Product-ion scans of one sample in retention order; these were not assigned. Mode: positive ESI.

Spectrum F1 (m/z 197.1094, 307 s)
70.031 366 | 72.046 147 | 98.031 531 | 98.946 43 | 99.033 52 | 100.047 184 | 124.085 428 | 132.933 51 | 135.067 48 | 137.049 62 | 141.114 140 | 153.044 162 | 154.051 999 | 155.057 47 | 169.111 285 | 180.082 62 | 195.090 84 | 197.110 406

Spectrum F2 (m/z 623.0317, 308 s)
269.924 54 | 287.935 47 | 289.931 80 | 290.916 49 | 291.926 41 | 329.949 38 | 331.944 129 | 333.939 44 | 351.951 88 | 353.946 42 | 373.957 50 | 393.964 234 | 395.958 43 | 413.970 159 | 415.966 133 | 455.983 216 | 457.977 63 | 475.989 230 | 477.986 380 | 540.004 999 | 541.007 95 | 558.015 349 | 623.032 823

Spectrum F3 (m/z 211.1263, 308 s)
69.036 56 | 70.032 599 | 86.066 281 | 92.989 123 | 98.030 911 | 100.042 56 | 110.032 83 | 111.065 56 | 112.962 82 | 114.064 350 | 130.975 61 | 137.046 56 | 138.103 835 | 153.042 112 | 154.051 999 | 155.130 217 | 166.100 113 | 167.037 55 | 167.132 57 | 183.128 400 | 185.053 72 | 194.098 85 | 209.113 82 | 211.126 673

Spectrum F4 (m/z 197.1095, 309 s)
70.032 517 | 72.048 166 | 91.023 65 | 98.031 595 | 100.047 190 | 109.060 52 | 111.998 66 | 121.049 48 | 124.085 425 | 124.993 58 | 126.052 60 | 130.973 55 | 137.047 65 | 141.114 120 | 149.080 58 | 152.083 50 | 153.042 226 | 154.051 999 | 155.059 56 | 169.112 377 | 180.077 79 | 197.109 407

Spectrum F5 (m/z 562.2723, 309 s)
70.032 86 | 86.064 57 | 112.002 48 | 120.054 77 | 130.975 129 | 150.983 50 | 171.056 97 | 226.135 54 | 283.251 999 | 284.252 352 | 315.111 47 | 320.243 49 | 489.218 90 | 540.006 62

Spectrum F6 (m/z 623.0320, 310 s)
125.966 48 | 269.924 50 | 287.935 45 | 289.931 87 | 290.915 49 | 291.927 46 | 309.939 37 | 311.936 37 | 329.947 51 | 331.944 139 | 333.941 45 | 351.951 90 | 352.936 41 | 353.947 55 | 373.954 42 | 393.964 264 | 395.960 58 | 413.971 152 | 415.966 140 | 455.983 225 | 457.979 75 | 475.990 245 | 477.985 378 | 478.980 38 | 540.004 999 | 541.006 105 | 558.015 350 | 559.016 38 | 623.032 794

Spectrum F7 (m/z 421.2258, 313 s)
98.947 198 | 112.963 174 | 123.089 85 | 130.976 999 | 131.982 96 | 146.957 100 | 148.988 605 | 167.000 223 | 211.130 184 | 221.035 181 | 267.941 96 | 271.916 80 | 321.132 173 | 331.945 129 | 393.963 212 | 419.180 615 | 421.226 134

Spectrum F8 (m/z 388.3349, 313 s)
81.038 31 | 88.045 58 | 114.064 61 | 130.978 40 | 132.077 804 | 133.081 99 | 148.992 44 | 150.089 100 | 269.231 33 | 283.250 999 | 284.253 243 | 388.334 193

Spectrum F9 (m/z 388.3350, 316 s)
88.046 44 | 114.063 49 | 130.977 119 | 132.077 599 | 148.990 78 | 150.087 103 | 207.014 39 | 223.047 98 | 225.028 138 | 226.029 55 | 227.002 54 | 283.017 35 | 283.250 999 | 284.256 230 | 299.044 49 | 388.334 126

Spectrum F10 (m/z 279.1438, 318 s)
81.037 34 | 93.002 40 | 117.043 64 | 118.053 35 | 121.002 129 | 128.038 37 | 149.000 999 | 150.005 102 | 178.056 36 | 191.067 55 | 204.075 49 | 233.119 47 | 251.063 35 | 266.985 91

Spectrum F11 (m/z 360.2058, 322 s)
102.063 57 | 120.986 55 | 130.975 118 | 133.005 72 | 167.000 62 | 360.205 999

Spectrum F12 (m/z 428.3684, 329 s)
95.057 37 | 99.018 38 | 107.058 50 | 109.074 59 | 120.075 36 | 279.064 48 | 309.268 999 | 310.271 239 | 311.268 44 | 324.315 75 | 355.206 38 | 373.222 42 | 428.362 89

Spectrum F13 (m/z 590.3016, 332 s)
244.069 59 | 311.283 999 | 312.286 231 | 510.340 55 | 547.287 33

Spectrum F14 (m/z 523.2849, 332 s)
467.226 64 | 521.304 172 | 523.285 999

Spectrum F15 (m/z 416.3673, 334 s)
119.057 30 | 283.250 999 | 284.252 191 | 297.267 952 | 298.273 199 | 416.367 88

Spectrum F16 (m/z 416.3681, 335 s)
283.251 999 | 284.255 144 | 297.266 439 | 298.268 115

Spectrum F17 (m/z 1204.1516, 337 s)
129.075 54 | 253.102 50 | 261.075 60 | 274.089 50 | 318.105 53 | 375.190 46 | 389.208 44 | 390.220 41 | 415.126 51 | 433.131 365 | 434.137 68 | 435.125 48 | 488.315 45 | 490.297 52 | 502.302 36 | 504.201 45 | 532.206 389 | 533.208 84 | 592.862 49 | 595.343 112 | 596.346 77 | 679.277 182 | 680.279 63 | 708.433 47 | 807.333 82 | 920.427 87 | 988.085 51 | 1021.056 57 | 1021.551 50 | 1034.502 38 | 1068.581 41 | 1077.606 37 | 1078.094 52 | 1121.685 38 | 1151.115 46 | 1204.150 999

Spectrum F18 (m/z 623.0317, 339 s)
125.966 45 | 269.923 52 | 287.936 49 | 289.931 81 | 290.915 55 | 291.926 44 | 311.937 39 | 329.948 39 | 331.943 139 | 333.939 54 | 351.951 103 | 352.935 33 | 353.946 45 | 373.956 48 | 391.968 35 | 393.963 241 | 395.960 47 | 413.970 180 | 415.967 137 | 455.983 218 | 457.979 83 | 475.989 255 | 477.985 421 | 478.977 35 | 540.004 999 | 541.005 94 | 558.014 313 | 623.031 757

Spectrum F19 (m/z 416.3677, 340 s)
70.032 38 | 88.045 61 | 114.064 138 | 132.077 717 | 133.080 34 | 150.090 83 | 251.031 109 | 283.250 34 | 311.283 999 | 312.287 255 | 313.288 32 | 416.366 220

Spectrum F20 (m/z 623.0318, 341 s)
269.922 42 | 287.935 43 | 289.931 67 | 290.917 45 | 291.928 36 | 311.937 38 | 329.948 46 | 331.944 129 | 351.952 84 | 353.948 48 | 393.964 246 | 395.959 45 | 413.971 136 | 415.966 124 | 455.982 161 | 457.978 50 | 475.990 212 | 477.986 369 | 478.983 42 | 540.004 999 | 541.007 104 | 558.014 303 | 619.437 52 | 620.443 52 | 623.031 812

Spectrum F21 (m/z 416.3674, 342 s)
114.064 103 | 132.077 710 | 133.078 69 | 150.089 63 | 171.047 41 | 251.034 113 | 283.251 46 | 297.270 31 | 307.098 36 | 311.284 999 | 312.287 275 | 313.284 37 | 416.364 180

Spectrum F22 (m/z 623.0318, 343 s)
125.965 37 | 269.924 48 | 287.935 43 | 289.930 87 | 290.916 45 | 291.926 45 | 329.948 48 | 331.943 148 | 333.941 40 | 351.951 84 | 353.946 47 | 373.958 39 | 393.964 225 | 395.962 44 | 413.971 151 | 415.966 133 | 455.983 190 | 457.978 54 | 475.989 215 | 477.985 375 | 540.004 999 | 541.006 97 | 558.014 332 | 623.031 848

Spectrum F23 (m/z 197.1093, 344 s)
70.032 443 | 72.048 133 | 98.030 836 | 100.046 124 | 111.997 79 | 124.086 551 | 137.047 56 | 137.086 55 | 153.042 144 | 154.051 999 | 155.049 56 | 169.111 360 | 195.095 85 | 197.110 375

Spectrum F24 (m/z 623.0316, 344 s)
287.934 48 | 289.930 68 | 290.915 46 | 291.928 37 | 329.948 54 | 331.943 125 | 351.949 96 | 353.947 58 | 373.956 42 | 393.963 230 | 413.971 147 | 415.966 139 | 455.983 212 | 457.978 62 | 475.990 212 | 477.984 408 | 478.986 44 | 540.003 999 | 541.006 107 | 558.015 324 | 623.031 906

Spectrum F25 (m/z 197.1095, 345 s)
70.032 349 | 72.047 138 | 98.031 460 | 100.047 96 | 109.060 62 | 124.086 457 | 125.045 72 | 141.115 98 | 152.083 62 | 153.042 101 | 154.050 999 | 155.053 54 | 169.110 169 | 180.077 72 | 195.094 136 | 197.109 492

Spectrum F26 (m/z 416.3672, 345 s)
114.063 140 | 132.076 841 | 133.078 39 | 251.033 42 | 311.283 999 | 312.288 245 | 313.287 59 | 416.365 253

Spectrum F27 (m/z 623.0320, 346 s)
269.923 36 | 274.919 40 | 287.934 39 | 289.930 67 | 290.914 43 | 291.927 42 | 329.948 41 | 331.943 127 | 333.940 40 | 349.954 35 | 351.951 97 | 353.946 50 | 371.959 35 | 373.956 43 | 393.964 250 | 395.958 37 | 413.970 154 | 415.966 163 | 455.982 205 | 457.979 69 | 475.989 233 | 477.985 397 | 478.982 41 | 540.003 999 | 541.006 111 | 558.014 341 | 559.020 36 | 623.032 823

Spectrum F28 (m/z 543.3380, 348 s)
232.114 89 | 311.285 44 | 322.171 51 | 407.234 999 | 408.238 208 | 487.275 45 | 543.338 623

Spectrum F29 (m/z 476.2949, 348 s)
225.024 39 | 251.031 974 | 252.036 68 | 269.043 32 | 299.053 36 | 307.097 769 | 308.102 59 | 363.163 574 | 364.165 112 | 419.227 38 | 420.228 88 | 474.279 245 | 476.294 999

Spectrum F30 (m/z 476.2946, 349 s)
147.092 21 | 223.046 27 | 225.025 24 | 251.033 594 | 252.037 55 | 269.043 21 | 307.098 520 | 308.102 64 | 309.104 18 | 363.164 378 | 364.166 59 | 418.216 31 | 419.227 25 | 420.229 90 | 421.235 28 | 474.279 317 | 476.295 999

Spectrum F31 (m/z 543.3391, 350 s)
232.116 35 | 321.172 56 | 322.178 57 | 396.243 46 | 407.234 999 | 408.238 229 | 543.338 405

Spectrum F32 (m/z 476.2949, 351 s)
251.032 999 | 252.037 105 | 307.098 645 | 308.101 108 | 363.164 481 | 364.165 89 | 418.217 62 | 420.231 59 | 421.236 32 | 474.277 479 | 476.293 659

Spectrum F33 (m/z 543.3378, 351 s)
211.123 32 | 256.256 55 | 279.142 47 | 283.252 38 | 311.282 42 | 321.166 52 | 322.178 31 | 407.235 999 | 408.238 250 | 487.271 39 | 499.276 31 | 543.337 346

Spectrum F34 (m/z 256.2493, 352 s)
88.013 24 | 88.046 113 | 89.051 25 | 102.064 101 | 116.079 71 | 130.097 57 | 186.163 39 | 229.046 32 | 256.249 999

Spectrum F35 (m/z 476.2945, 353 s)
174.995 31 | 251.031 993 | 252.035 106 | 307.098 999 | 308.101 149 | 363.164 550 | 364.163 115 | 365.173 45 | 418.215 56 | 419.230 46 | 420.230 59 | 474.278 572 | 476.292 787

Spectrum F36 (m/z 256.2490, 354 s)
83.054 35 | 88.044 77 | 102.062 114 | 130.097 39 | 130.979 27 | 148.988 28 | 172.150 29 | 256.249 999

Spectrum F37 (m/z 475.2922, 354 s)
251.032 999 | 252.037 170 | 307.098 812 | 308.100 158 | 363.165 595 | 364.165 134 | 475.288 60

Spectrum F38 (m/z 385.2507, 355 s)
79.022 85 | 81.037 91 | 97.034 98 | 107.019 142 | 109.037 638 | 110.039 52 | 125.033 139 | 135.018 118 | 137.034 52 | 153.032 540 | 154.035 88 | 171.045 76 | 181.029 999 | 182.032 134 | 199.040 52 | 255.102 34

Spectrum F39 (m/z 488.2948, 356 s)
363.166 14 | 432.229 83 | 433.238 32 | 434.249 8 | 488.294 999

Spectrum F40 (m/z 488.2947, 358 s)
149.076 19 | 264.105 15 | 267.031 16 | 305.162 11 | 312.288 12 | 358.154 13 | 363.160 10 | 379.158 16 | 432.229 65 | 433.232 30 | 434.239 19 | 435.255 11 | 485.237 13 | 488.295 999

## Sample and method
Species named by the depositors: Skin microbe isolates
Acquired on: impact HD
Preparation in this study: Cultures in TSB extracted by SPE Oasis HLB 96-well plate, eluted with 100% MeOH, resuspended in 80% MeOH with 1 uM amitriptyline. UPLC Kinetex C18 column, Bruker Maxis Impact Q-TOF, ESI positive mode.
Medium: TSB
Material: culture extract of skin isolate
Setting: human skin isolate
Extract: SPE HLB, 100% MeOH elution
Title: Human Skin Microbiome Isolates
Repository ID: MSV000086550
